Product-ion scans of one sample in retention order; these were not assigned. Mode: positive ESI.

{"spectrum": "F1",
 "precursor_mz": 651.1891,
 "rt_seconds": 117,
 "mz": [121.065, 149.057, 233.086, 267.167, 309.128, 337.105, 338.107, 339.112, 418.052, 452.113],
 "I": [9, 9, 10, 8, 8, 100, 36, 13, 8, 8]}

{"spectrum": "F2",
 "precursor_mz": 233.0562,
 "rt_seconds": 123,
 "mz": [105.039, 123.080, 131.000, 154.990, 177.009, 199.094, 209.062, 212.146, 213.170, 215.202],
 "I": [76, 61, 55, 63, 63, 92, 100, 71, 55, 71]}

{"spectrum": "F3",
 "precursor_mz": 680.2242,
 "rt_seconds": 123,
 "mz": [105.035, 224.245, 262.038, 337.103, 338.103, 365.133, 366.135, 367.140, 498.970],
 "I": [4, 4, 4, 43, 14, 100, 27, 6, 4]}

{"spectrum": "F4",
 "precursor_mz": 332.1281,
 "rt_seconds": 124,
 "mz": [105.032, 118.063, 121.100, 149.058, 150.062, 152.094, 161.976, 265.078, 312.097, 319.012],
 "I": [38, 5, 5, 100, 20, 6, 5, 5, 5, 5]}

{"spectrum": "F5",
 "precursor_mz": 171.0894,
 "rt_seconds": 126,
 "mz": [95.083, 109.100, 111.080, 115.056, 123.082, 128.020, 137.032, 145.065, 152.105, 169.051],
 "I": [38, 39, 54, 38, 52, 39, 41, 42, 100, 84]}

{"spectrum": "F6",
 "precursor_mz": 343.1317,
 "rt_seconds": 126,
 "mz": [105.032, 106.038, 127.075, 140.105, 163.074, 164.077, 164.155, 181.017, 242.173, 268.078],
 "I": [35, 5, 5, 5, 100, 14, 4, 4, 4, 5]}

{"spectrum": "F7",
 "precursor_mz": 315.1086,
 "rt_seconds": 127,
 "mz": [105.032, 123.038, 149.059, 150.062, 177.089, 194.062, 237.089, 242.891, 262.228, 263.090],
 "I": [41, 6, 100, 22, 13, 7, 7, 7, 8, 7]}

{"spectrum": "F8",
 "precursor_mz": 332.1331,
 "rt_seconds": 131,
 "mz": [105.033, 106.035, 137.056, 149.058, 150.060, 151.062, 202.047, 225.106, 292.112, 299.068],
 "I": [18, 5, 5, 100, 14, 6, 5, 9, 4, 6]}

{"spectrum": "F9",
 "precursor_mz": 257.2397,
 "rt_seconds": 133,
 "mz": [93.069, 113.061, 139.069, 139.110, 163.072, 181.162, 192.073, 201.180, 237.216, 239.121],
 "I": [23, 24, 27, 26, 100, 24, 29, 35, 32, 55]}

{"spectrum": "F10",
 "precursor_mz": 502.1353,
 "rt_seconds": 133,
 "mz": [143.107, 164.078, 303.077, 303.104, 337.113, 365.130, 392.696, 396.218, 416.135, 437.292],
 "I": [72, 58, 65, 51, 58, 100, 56, 72, 65, 58]}

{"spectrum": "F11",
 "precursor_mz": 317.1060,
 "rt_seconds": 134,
 "mz": [105.032, 136.054, 149.057, 150.062, 177.090, 192.076, 197.078, 209.076, 263.093, 281.103],
 "I": [34, 7, 100, 13, 12, 7, 12, 8, 10, 9]}

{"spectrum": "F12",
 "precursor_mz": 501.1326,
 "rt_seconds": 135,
 "mz": [153.057, 185.080, 205.014, 207.066, 245.127, 261.105, 303.188, 350.103, 498.147, 499.174],
 "I": [32, 100, 23, 23, 31, 52, 23, 24, 37, 38]}

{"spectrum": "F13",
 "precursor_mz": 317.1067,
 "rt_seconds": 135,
 "mz": [105.032, 149.059, 150.060, 177.093, 179.033, 194.057, 197.078, 209.081, 263.093, 281.098],
 "I": [38, 100, 22, 17, 21, 15, 17, 38, 20, 17]}

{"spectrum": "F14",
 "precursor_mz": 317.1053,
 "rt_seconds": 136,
 "mz": [105.032, 137.060, 149.058, 150.062, 151.059, 167.071, 177.087, 192.046, 212.088, 265.149],
 "I": [41, 8, 100, 18, 8, 8, 13, 8, 8, 9]}

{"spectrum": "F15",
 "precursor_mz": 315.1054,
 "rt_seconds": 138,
 "mz": [105.032, 106.036, 107.085, 111.978, 149.059, 150.061, 205.122, 229.034, 248.024, 313.209],
 "I": [28, 6, 8, 6, 100, 14, 7, 7, 7, 7]}

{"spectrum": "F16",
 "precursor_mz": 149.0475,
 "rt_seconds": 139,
 "mz": [91.063, 105.032, 105.070, 106.005, 106.035, 116.043, 130.964, 136.015, 146.057],
 "I": [19, 100, 23, 23, 35, 25, 18, 18, 25]}

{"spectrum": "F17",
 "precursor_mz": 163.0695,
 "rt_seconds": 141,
 "mz": [90.022, 104.925, 105.032, 117.034, 130.044, 131.046, 143.055, 147.993, 149.047, 163.073],
 "I": [8, 8, 100, 9, 10, 9, 10, 8, 9, 97]}

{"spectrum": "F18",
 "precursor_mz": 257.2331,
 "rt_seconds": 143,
 "mz": [105.034, 117.091, 131.000, 139.079, 149.130, 163.073, 214.050, 215.017, 239.129, 255.119],
 "I": [61, 74, 40, 42, 40, 68, 47, 40, 100, 44]}

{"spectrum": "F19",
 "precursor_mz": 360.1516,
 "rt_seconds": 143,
 "mz": [105.033, 106.037, 163.074, 164.076],
 "I": [23, 5, 100, 13]}

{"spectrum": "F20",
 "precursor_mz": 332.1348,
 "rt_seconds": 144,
 "mz": [105.032, 106.034, 149.058, 150.060, 277.145],
 "I": [18, 4, 100, 15, 4]}

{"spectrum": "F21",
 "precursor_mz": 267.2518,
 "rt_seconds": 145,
 "mz": [97.102, 109.102, 113.098, 123.115, 161.062, 209.115, 249.107, 253.082, 265.141, 265.253],
 "I": [16, 14, 15, 14, 14, 22, 38, 15, 100, 14]}

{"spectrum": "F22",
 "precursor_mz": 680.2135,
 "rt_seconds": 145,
 "mz": [172.112, 197.006, 233.032, 265.136, 271.153, 337.101, 338.103, 339.109, 365.135, 366.139],
 "I": [6, 7, 5, 9, 5, 61, 14, 8, 100, 33]}

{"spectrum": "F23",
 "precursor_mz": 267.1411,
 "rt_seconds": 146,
 "mz": [93.071, 95.088, 193.083, 204.076, 213.110, 229.213, 249.111, 250.113, 265.111, 265.141],
 "I": [24, 44, 30, 33, 41, 38, 84, 33, 42, 100]}

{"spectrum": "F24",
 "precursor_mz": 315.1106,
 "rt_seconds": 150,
 "mz": [95.087, 105.032, 139.053, 149.059, 150.060, 265.143, 279.140, 293.109, 299.123, 303.080],
 "I": [7, 21, 7, 100, 10, 10, 15, 7, 7, 7]}

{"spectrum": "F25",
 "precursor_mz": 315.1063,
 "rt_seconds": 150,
 "mz": [105.032, 107.039, 149.058, 150.058, 153.089, 155.108, 181.044, 183.099, 245.118, 279.132],
 "I": [37, 7, 100, 15, 6, 7, 6, 6, 5, 14]}

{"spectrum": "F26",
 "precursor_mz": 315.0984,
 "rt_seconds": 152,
 "mz": [105.033, 141.072, 141.091, 149.058, 150.062, 177.087, 192.159, 279.137, 281.131, 286.153],
 "I": [17, 10, 6, 100, 10, 7, 6, 8, 11, 7]}

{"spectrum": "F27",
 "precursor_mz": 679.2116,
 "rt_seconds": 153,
 "mz": [163.074, 184.069, 243.025, 337.103, 338.105, 339.105, 365.134, 366.136, 483.181, 510.279],
 "I": [4, 5, 4, 48, 9, 6, 100, 23, 5, 5]}

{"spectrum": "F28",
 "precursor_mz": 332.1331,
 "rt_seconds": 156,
 "mz": [105.032, 149.059, 150.062],
 "I": [24, 100, 14]}

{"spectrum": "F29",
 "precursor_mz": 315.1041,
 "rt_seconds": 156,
 "mz": [105.031, 123.044, 137.093, 149.058, 150.063, 151.041, 177.092, 272.051, 279.132, 313.240],
 "I": [36, 6, 6, 100, 27, 12, 13, 6, 12, 6]}

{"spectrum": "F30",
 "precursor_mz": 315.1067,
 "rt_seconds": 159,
 "mz": [105.032, 129.072, 149.058, 150.060, 151.067, 165.058, 177.094, 211.074, 277.028, 279.138],
 "I": [27, 7, 100, 22, 8, 7, 16, 7, 7, 21]}

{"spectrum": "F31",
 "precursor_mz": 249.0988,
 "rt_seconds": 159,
 "mz": [115.052, 128.058, 131.084, 135.082, 159.081, 187.075, 193.064, 204.076, 211.118, 228.120],
 "I": [54, 69, 35, 31, 100, 35, 31, 39, 33, 32]}

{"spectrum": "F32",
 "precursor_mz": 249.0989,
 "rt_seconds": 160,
 "mz": [115.054, 129.069, 157.063, 159.079, 160.046, 161.093, 187.078, 188.088, 199.077, 217.083],
 "I": [63, 85, 66, 71, 66, 65, 74, 66, 82, 100]}

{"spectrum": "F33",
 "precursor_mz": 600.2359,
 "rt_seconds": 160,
 "mz": [189.086, 218.094, 219.096, 231.098, 249.111, 250.112, 261.107, 267.120, 268.123, 365.133],
 "I": [8, 7, 6, 10, 100, 15, 9, 64, 9, 8]}

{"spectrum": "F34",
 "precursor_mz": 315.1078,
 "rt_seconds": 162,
 "mz": [105.031, 133.061, 141.006, 149.059, 150.063, 211.071, 225.088, 263.120, 279.136, 298.247],
 "I": [35, 9, 8, 100, 25, 9, 8, 10, 10, 7]}

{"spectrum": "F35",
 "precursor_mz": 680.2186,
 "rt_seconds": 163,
 "mz": [192.073, 245.978, 304.192, 337.101, 338.107, 365.133, 366.139, 367.176, 436.038, 606.020],
 "I": [5, 6, 6, 57, 16, 100, 21, 8, 6, 6]}

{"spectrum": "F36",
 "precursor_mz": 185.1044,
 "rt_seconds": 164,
 "mz": [97.965, 113.961, 123.043, 125.059, 127.073, 136.054, 141.957, 151.071, 167.102, 168.973],
 "I": [59, 55, 82, 57, 77, 48, 66, 50, 100, 46]}

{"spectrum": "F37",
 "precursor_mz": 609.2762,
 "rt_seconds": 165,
 "mz": [149.055, 189.022, 255.063, 265.179, 267.156, 268.160, 297.115, 365.136, 366.143, 491.710],
 "I": [9, 10, 10, 10, 100, 27, 10, 49, 10, 10]}

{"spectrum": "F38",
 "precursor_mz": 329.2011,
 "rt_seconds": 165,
 "mz": [105.032, 145.120, 148.109, 149.059, 155.103, 189.090, 199.055, 266.070, 287.121, 287.288],
 "I": [23, 7, 7, 100, 7, 8, 8, 7, 11, 10]}

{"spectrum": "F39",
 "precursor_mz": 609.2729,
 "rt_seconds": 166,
 "mz": [100.994, 110.072, 111.006, 217.069, 267.153, 268.162, 365.135, 366.138, 367.205, 456.181],
 "I": [10, 10, 9, 9, 100, 24, 19, 12, 11, 10]}

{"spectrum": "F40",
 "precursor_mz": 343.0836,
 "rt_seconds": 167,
 "mz": [105.032, 163.074, 164.078, 181.047, 182.052, 325.090, 341.189],
 "I": [36, 100, 11, 24, 8, 7, 4]}

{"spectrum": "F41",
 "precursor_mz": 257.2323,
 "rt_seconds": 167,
 "mz": [107.048, 119.085, 125.057, 163.074, 165.096, 185.052, 199.127, 221.118, 238.122, 243.124],
 "I": [65, 100, 58, 77, 58, 58, 60, 81, 67, 70]}

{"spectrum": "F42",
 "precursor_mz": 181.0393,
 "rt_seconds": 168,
 "mz": [107.070, 119.047, 125.011, 141.963, 147.044, 153.053, 159.966, 163.131, 171.068, 179.069],
 "I": [68, 53, 39, 48, 51, 52, 42, 100, 63, 49]}

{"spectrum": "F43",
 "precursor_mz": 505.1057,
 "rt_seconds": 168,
 "mz": [129.069, 133.929, 135.075, 182.054, 191.083, 201.009, 211.171, 267.156, 391.126, 401.722],
 "I": [39, 41, 42, 48, 37, 37, 66, 100, 42, 44]}

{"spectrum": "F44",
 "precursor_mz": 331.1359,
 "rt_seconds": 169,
 "mz": [105.031, 149.058, 150.060, 165.075, 195.068, 209.116, 233.010, 243.062],
 "I": [21, 100, 11, 5, 4, 6, 4, 4]}

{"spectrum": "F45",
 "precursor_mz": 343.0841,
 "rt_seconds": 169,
 "mz": [105.032, 137.057, 155.067, 158.969, 162.070, 163.074, 164.078, 181.046, 199.057, 267.154],
 "I": [23, 5, 8, 6, 7, 100, 15, 24, 6, 9]}

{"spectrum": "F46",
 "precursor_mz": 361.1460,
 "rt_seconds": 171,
 "mz": [105.032, 106.035, 116.051, 149.059, 163.074, 164.076, 179.104, 185.118],
 "I": [26, 7, 6, 4, 100, 21, 4, 5]}

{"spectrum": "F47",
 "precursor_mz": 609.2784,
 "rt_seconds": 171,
 "mz": [237.089, 249.144, 262.147, 267.118, 267.154, 268.158, 279.133, 291.118, 325.200, 365.132],
 "I": [11, 8, 9, 9, 100, 21, 10, 11, 13, 26]}

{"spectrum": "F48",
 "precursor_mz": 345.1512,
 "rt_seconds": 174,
 "mz": [105.032, 106.036, 133.063, 137.057, 163.074, 164.078, 181.046, 185.114, 191.032, 221.110],
 "I": [45, 11, 14, 31, 100, 16, 23, 51, 9, 9]}

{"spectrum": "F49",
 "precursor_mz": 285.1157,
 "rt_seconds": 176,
 "mz": [137.094, 163.143, 203.106, 213.089, 219.033, 234.157, 247.237, 261.037, 263.046, 283.149],
 "I": [56, 54, 62, 56, 100, 58, 60, 70, 54, 88]}

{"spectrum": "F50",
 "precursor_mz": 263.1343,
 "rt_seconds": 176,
 "mz": [125.093, 151.111, 169.123, 171.099, 189.113, 209.151, 227.126, 227.161, 228.132, 245.136],
 "I": [41, 17, 17, 34, 51, 39, 100, 30, 16, 94]}

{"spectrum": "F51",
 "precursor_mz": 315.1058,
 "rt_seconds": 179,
 "mz": [105.032, 106.035, 107.048, 149.058, 150.061, 155.103, 157.055, 177.090, 190.169, 194.076],
 "I": [36, 9, 10, 100, 25, 8, 8, 8, 8, 7]}

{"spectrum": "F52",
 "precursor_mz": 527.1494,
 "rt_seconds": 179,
 "mz": [140.043, 153.053, 181.048, 185.078, 199.059, 246.099, 337.100, 343.103, 365.130, 384.236],
 "I": [13, 13, 100, 24, 13, 8, 10, 29, 21, 9]}

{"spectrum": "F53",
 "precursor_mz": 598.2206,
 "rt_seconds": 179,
 "mz": [145.064, 167.069, 173.059, 190.061, 205.084, 217.085, 235.096, 265.105, 365.128, 401.157],
 "I": [23, 51, 25, 19, 55, 25, 24, 100, 22, 52]}

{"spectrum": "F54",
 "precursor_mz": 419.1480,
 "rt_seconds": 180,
 "mz": [167.068, 173.058, 190.062, 205.085, 206.089, 217.084, 235.094, 265.105, 383.152, 401.157],
 "I": [39, 28, 25, 100, 26, 46, 52, 39, 31, 44]}

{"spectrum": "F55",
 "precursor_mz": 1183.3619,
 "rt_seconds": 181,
 "mz": [137.058, 185.046, 205.083, 265.108, 598.254, 600.262, 603.202, 604.206, 605.208, 859.206],
 "I": [8, 8, 13, 10, 11, 9, 100, 27, 9, 8]}

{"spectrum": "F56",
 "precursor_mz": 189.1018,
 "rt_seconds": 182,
 "mz": [97.099, 99.079, 107.084, 125.095, 126.099, 135.079, 153.090, 171.101, 172.101],
 "I": [12, 4, 9, 100, 8, 5, 6, 41, 5]}

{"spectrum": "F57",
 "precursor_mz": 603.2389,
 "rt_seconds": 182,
 "mz": [209.049, 227.058, 245.067, 263.078, 307.153, 365.134, 366.136, 413.261, 415.163, 416.164],
 "I": [30, 41, 60, 42, 10, 20, 9, 9, 100, 27]}

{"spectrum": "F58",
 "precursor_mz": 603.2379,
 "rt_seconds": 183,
 "mz": [181.045, 209.046, 227.056, 245.068, 263.078, 265.137, 365.134, 366.129, 415.162, 416.165],
 "I": [15, 33, 30, 41, 22, 13, 25, 13, 100, 35]}

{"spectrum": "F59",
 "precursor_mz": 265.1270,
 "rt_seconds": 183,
 "mz": [109.063, 115.050, 166.055, 181.119, 190.061, 209.045, 209.115, 249.145, 263.083, 263.124],
 "I": [37, 47, 37, 40, 53, 44, 99, 100, 56, 70]}

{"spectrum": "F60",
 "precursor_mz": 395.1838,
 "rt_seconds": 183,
 "mz": [106.071, 118.087, 189.106, 209.125, 211.098, 211.157, 245.068, 307.112, 377.249, 393.190],
 "I": [28, 28, 28, 30, 41, 29, 54, 32, 30, 100]}

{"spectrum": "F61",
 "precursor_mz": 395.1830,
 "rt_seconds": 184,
 "mz": [133.061, 162.101, 204.087, 213.176, 224.108, 271.137, 319.080, 337.097, 347.189, 371.108],
 "I": [57, 42, 46, 43, 40, 43, 38, 100, 85, 83]}

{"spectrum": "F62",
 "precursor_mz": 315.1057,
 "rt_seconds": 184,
 "mz": [103.054, 105.033, 107.049, 149.058, 150.062, 177.086, 261.122, 279.136, 280.144, 311.090],
 "I": [9, 28, 34, 100, 25, 12, 11, 10, 10, 10]}

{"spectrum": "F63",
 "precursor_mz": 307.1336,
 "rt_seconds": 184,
 "mz": [101.060, 105.034, 110.064, 156.140, 158.995, 212.077, 214.103, 266.044, 273.193, 305.132],
 "I": [31, 39, 31, 34, 31, 36, 34, 31, 32, 100]}

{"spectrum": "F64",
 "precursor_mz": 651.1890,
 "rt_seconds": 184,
 "mz": [289.194, 307.147, 309.165, 316.125, 337.104, 338.105, 365.133, 395.208, 519.092, 633.378],
 "I": [8, 18, 14, 8, 100, 52, 14, 11, 8, 9]}

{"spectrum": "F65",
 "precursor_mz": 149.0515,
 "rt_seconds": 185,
 "mz": [104.019, 105.033, 105.068, 106.036, 113.984, 121.024, 130.003, 131.050],
 "I": [13, 100, 9, 9, 9, 9, 9, 9]}

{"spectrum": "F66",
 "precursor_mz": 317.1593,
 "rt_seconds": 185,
 "mz": [105.033, 107.047, 133.065, 134.074, 145.065, 149.058, 219.080, 220.111, 274.061, 285.051],
 "I": [35, 25, 8, 5, 5, 100, 6, 5, 7, 6]}

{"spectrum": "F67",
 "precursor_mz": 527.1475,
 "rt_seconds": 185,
 "mz": [157.861, 181.048, 182.053, 185.081, 199.059, 291.115, 325.092, 331.146, 333.157, 343.098],
 "I": [11, 100, 13, 14, 13, 14, 12, 17, 10, 15]}

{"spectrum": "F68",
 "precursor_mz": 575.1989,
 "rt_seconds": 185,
 "mz": [125.095, 232.022, 233.076, 265.142, 337.101, 365.134, 365.182, 366.137, 367.139, 371.188],
 "I": [8, 5, 11, 5, 11, 100, 9, 25, 8, 5]}

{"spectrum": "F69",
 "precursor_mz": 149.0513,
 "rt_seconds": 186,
 "mz": [105.033, 106.035, 116.048, 128.061, 129.017, 147.078, 147.114],
 "I": [100, 18, 8, 7, 6, 6, 7]}

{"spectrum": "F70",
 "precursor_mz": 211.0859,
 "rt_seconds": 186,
 "mz": [105.033, 106.036, 149.059, 150.061],
 "I": [43, 7, 100, 18]}

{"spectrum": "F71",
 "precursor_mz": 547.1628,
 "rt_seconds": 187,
 "mz": [181.046, 182.070, 223.163, 233.079, 335.183, 337.103, 338.103, 339.101, 343.103, 461.991],
 "I": [9, 5, 7, 13, 7, 100, 26, 5, 6, 5]}

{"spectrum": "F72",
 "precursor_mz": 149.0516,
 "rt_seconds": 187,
 "mz": [105.032, 106.036, 113.960, 116.052, 130.006],
 "I": [100, 17, 9, 8, 11]}

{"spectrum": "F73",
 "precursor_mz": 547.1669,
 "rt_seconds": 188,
 "mz": [181.047, 182.056, 205.111, 233.078, 318.892, 337.103, 338.108, 339.114, 343.095, 365.137],
 "I": [14, 6, 5, 18, 5, 100, 23, 8, 7, 7]}

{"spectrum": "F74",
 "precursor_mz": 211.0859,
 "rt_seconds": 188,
 "mz": [105.032, 106.035, 149.059, 150.062],
 "I": [47, 6, 100, 16]}

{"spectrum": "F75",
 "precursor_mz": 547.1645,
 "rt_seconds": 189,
 "mz": [111.034, 181.047, 182.051, 183.049, 185.082, 233.076, 337.104, 338.105, 339.105],
 "I": [4, 12, 9, 6, 7, 12, 100, 22, 5]}

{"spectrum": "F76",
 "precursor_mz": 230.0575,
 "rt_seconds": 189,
 "mz": [105.032, 109.071, 149.058, 149.093, 150.061, 199.793, 209.073, 211.094, 211.131, 212.098],
 "I": [33, 6, 100, 7, 15, 9, 9, 30, 7, 18]}

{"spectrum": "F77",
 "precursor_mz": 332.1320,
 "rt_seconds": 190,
 "mz": [105.032, 115.052, 148.051, 149.058, 150.060, 256.073, 277.141, 277.190, 281.140, 314.250],
 "I": [20, 6, 4, 100, 13, 4, 6, 5, 6, 5]}

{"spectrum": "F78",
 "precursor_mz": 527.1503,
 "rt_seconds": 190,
 "mz": [140.044, 153.054, 181.048, 182.053, 185.080, 199.057, 233.076, 275.091, 343.100, 344.110],
 "I": [13, 14, 100, 14, 23, 14, 14, 15, 27, 11]}

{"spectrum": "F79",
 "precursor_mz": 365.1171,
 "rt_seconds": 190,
 "mz": [106.077, 107.048, 137.058, 181.049, 209.117, 219.127, 233.075, 243.101, 295.132, 363.219],
 "I": [47, 46, 60, 65, 47, 51, 54, 56, 100, 61]}

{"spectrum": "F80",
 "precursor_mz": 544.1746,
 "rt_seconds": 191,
 "mz": [149.062, 181.047, 185.076, 199.056, 233.078, 241.070, 337.104, 338.105, 343.099, 344.103],
 "I": [12, 95, 17, 19, 12, 12, 100, 17, 29, 15]}

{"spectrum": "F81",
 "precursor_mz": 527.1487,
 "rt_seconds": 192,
 "mz": [153.054, 155.067, 181.047, 182.052, 185.079, 199.057, 200.063, 325.087, 326.088, 343.101],
 "I": [6, 4, 100, 9, 17, 9, 4, 11, 5, 20]}

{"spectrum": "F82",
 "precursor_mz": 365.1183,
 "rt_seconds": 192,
 "mz": [160.994, 183.096, 194.065, 199.057, 207.101, 223.067, 234.119, 244.005, 250.095, 305.148],
 "I": [58, 100, 58, 51, 51, 58, 53, 58, 56, 56]}

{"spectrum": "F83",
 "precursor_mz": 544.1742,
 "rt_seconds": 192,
 "mz": [105.035, 149.058, 153.053, 181.048, 182.051, 185.079, 199.060, 233.079, 337.103, 343.098],
 "I": [11, 20, 12, 100, 17, 29, 27, 10, 93, 32]}

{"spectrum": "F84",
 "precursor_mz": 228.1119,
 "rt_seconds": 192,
 "mz": [105.032, 149.058, 150.061, 191.102, 211.093],
 "I": [25, 100, 12, 4, 8]}

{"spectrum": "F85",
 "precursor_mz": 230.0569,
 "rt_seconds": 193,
 "mz": [105.032, 106.037, 125.097, 149.058, 150.062, 211.095, 211.167, 212.098, 213.111, 215.015],
 "I": [47, 9, 5, 100, 17, 57, 4, 10, 5, 7]}

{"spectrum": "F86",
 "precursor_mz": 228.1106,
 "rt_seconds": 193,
 "mz": [105.033, 149.058, 150.061, 211.094],
 "I": [43, 100, 15, 11]}

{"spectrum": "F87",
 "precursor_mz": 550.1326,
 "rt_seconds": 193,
 "mz": [151.047, 153.052, 215.017, 233.075, 251.096, 337.102, 338.104, 339.115, 339.208, 438.674],
 "I": [8, 7, 7, 40, 8, 100, 44, 10, 7, 7]}

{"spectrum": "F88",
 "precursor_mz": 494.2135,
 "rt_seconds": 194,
 "mz": [151.039, 223.075, 237.091, 279.133, 280.145, 283.143, 297.146, 298.149, 313.113, 315.159],
 "I": [29, 18, 17, 36, 20, 18, 100, 22, 19, 28]}

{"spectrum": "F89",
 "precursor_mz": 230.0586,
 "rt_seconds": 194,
 "mz": [105.032, 133.100, 149.058, 150.062, 158.101, 189.109, 193.155, 208.956, 211.095, 213.101],
 "I": [63, 11, 100, 15, 11, 12, 23, 11, 49, 19]}

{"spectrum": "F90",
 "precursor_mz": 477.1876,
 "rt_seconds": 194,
 "mz": [199.072, 211.073, 223.076, 233.078, 233.131, 265.142, 279.135, 280.138, 297.147, 298.151],
 "I": [14, 10, 16, 14, 14, 11, 18, 13, 100, 21]}

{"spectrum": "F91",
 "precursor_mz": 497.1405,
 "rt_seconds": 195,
 "mz": [108.017, 151.036, 169.045, 185.078, 211.077, 233.068, 279.135, 295.075, 297.144, 313.088],
 "I": [12, 100, 18, 40, 10, 10, 19, 23, 39, 24]}

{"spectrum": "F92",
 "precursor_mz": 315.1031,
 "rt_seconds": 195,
 "mz": [105.031, 149.058, 150.062, 163.074, 177.086, 211.071, 213.094, 215.104, 279.133, 297.209],
 "I": [28, 100, 18, 6, 8, 15, 6, 8, 16, 8]}

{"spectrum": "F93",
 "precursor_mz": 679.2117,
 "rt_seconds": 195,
 "mz": [151.064, 163.071, 335.178, 336.186, 337.103, 338.106, 365.134, 365.195, 366.135, 367.201],
 "I": [8, 8, 11, 7, 52, 12, 100, 8, 35, 13]}

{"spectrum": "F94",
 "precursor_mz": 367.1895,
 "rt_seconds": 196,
 "mz": [95.085, 105.036, 152.013, 251.121, 286.287, 309.166, 349.196, 365.133, 365.191],
 "I": [5, 5, 7, 6, 4, 7, 5, 100, 11]}

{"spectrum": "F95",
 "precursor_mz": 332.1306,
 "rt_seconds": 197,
 "mz": [105.031, 149.059, 150.063, 313.307],
 "I": [28, 100, 15, 4]}

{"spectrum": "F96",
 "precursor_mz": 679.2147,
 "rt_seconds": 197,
 "mz": [105.037, 314.049, 335.173, 337.103, 338.105, 344.158, 365.133, 366.137, 367.139, 367.206],
 "I": [5, 5, 10, 33, 19, 5, 100, 25, 7, 10]}

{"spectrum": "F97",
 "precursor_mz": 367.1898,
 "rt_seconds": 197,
 "mz": [95.050, 243.096, 244.098, 365.134, 365.189],
 "I": [4, 4, 4, 100, 6]}

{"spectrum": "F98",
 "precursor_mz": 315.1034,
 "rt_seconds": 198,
 "mz": [105.032, 107.048, 149.058, 150.064, 214.059, 225.089, 279.136, 280.138, 299.145, 313.159],
 "I": [32, 16, 100, 18, 10, 8, 34, 11, 9, 88]}

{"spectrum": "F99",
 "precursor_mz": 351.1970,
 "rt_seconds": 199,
 "mz": [109.030, 132.058, 143.103, 159.087, 173.045, 235.092, 285.010, 293.142, 333.683, 349.159],
 "I": [52, 54, 50, 56, 56, 94, 58, 78, 58, 100]}

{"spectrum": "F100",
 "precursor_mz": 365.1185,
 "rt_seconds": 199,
 "mz": [123.044, 136.077, 243.102, 245.099, 251.122, 307.185, 309.166, 347.197, 349.181, 363.177],
 "I": [42, 47, 63, 46, 100, 46, 61, 44, 56, 74]}

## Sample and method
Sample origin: Homo sapiens
Instrument: maXis
Study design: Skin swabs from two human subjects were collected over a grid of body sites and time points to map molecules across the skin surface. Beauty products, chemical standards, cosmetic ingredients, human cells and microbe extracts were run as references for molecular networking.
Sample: material: skin swab
Dataset: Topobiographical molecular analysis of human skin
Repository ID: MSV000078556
